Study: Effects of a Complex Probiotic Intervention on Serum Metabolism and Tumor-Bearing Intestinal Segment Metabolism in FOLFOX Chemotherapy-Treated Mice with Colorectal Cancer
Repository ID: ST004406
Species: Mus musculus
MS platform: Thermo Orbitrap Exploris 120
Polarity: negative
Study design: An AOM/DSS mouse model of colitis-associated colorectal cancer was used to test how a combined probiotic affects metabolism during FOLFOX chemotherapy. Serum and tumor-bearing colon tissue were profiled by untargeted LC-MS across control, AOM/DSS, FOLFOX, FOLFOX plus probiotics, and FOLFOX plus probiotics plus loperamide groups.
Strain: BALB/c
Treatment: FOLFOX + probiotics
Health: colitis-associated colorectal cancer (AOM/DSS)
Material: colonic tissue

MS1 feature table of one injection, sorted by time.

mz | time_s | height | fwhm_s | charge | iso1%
280.103 | 140 | 4.8e5 | 5 | 1 | 11
544.266 | 140 | 4.7e5 | 3 | 1 | 30
370.145 | 140 | 2.1e5 | 3 | - | -
304.176 | 140 | 1.5e5 | 3 | - | -
242.051 | 141 | 4.8e5 | 9 | 1 | 9
212.023 | 141 | 3.6e5 | 3 | - | -
222.098 | 142 | 1.4e6 | 4 | 1 | 9
236.078 | 142 | 5.9e5 | 4 | - | -
258.074 | 142 | 5.9e5 | 4 | 1 | 10
578.344 | 142 | 2.9e5 | 3 | - | -
520.267 | 142 | 2.7e5 | 3 | - | -
299.073 | 142 | 1.6e5 | 5 | - | -
597.303 | 142 | 3.0e5 | 3 | - | -
495.271 | 142 | 1.9e5 | 4 | - | -
192.052 | 142 | 1.4e5 | 5 | - | -
550.313 | 143 | 1.8e5 | 3 | - | -
166.036 | 144 | 1.6e6 | 4 | 1 | 6
595.287 | 144 | 6.7e5 | 3 | 1 | 27
225.055 | 144 | 2.5e5 | 7 | - | -
229.032 | 144 | 2.4e5 | 4 | - | -
99.006 | 144 | 2.3e5 | 18 | - | -
251.014 | 144 | 2.1e5 | 5 | - | -
251.078 | 144 | 2.0e5 | 5 | - | -
197.042 | 144 | 1.8e5 | 17 | - | -
267.992 | 144 | 1.6e5 | 7 | - | -
546.280 | 144 | 1.2e6 | 3 | 1 | 28
609.276 | 144 | 8.0e5 | 3 | 1 | 28
562.253 | 144 | 7.4e5 | 3 | 1 | 28
625.249 | 144 | 6.1e5 | 3 | 1 | 28
647.231 | 144 | 3.1e5 | 3 | - | -
606.288 | 144 | 3.1e5 | 3 | - | -
631.257 | 144 | 2.5e5 | 3 | - | -
622.265 | 144 | 1.9e5 | 3 | - | -
522.282 | 145 | 1.1e6 | 3 | 1 | 26
156.990 | 146 | 1.7e6 | 34 | - | -
219.977 | 146 | 6.9e5 | 13 | - | -
203.999 | 146 | 4.5e5 | 14 | - | -
283.028 | 146 | 4.2e5 | 11 | 1 | 17
795.451 | 146 | 3.6e5 | 3 | 1 | 55
510.282 | 146 | 2.9e5 | 3 | - | -
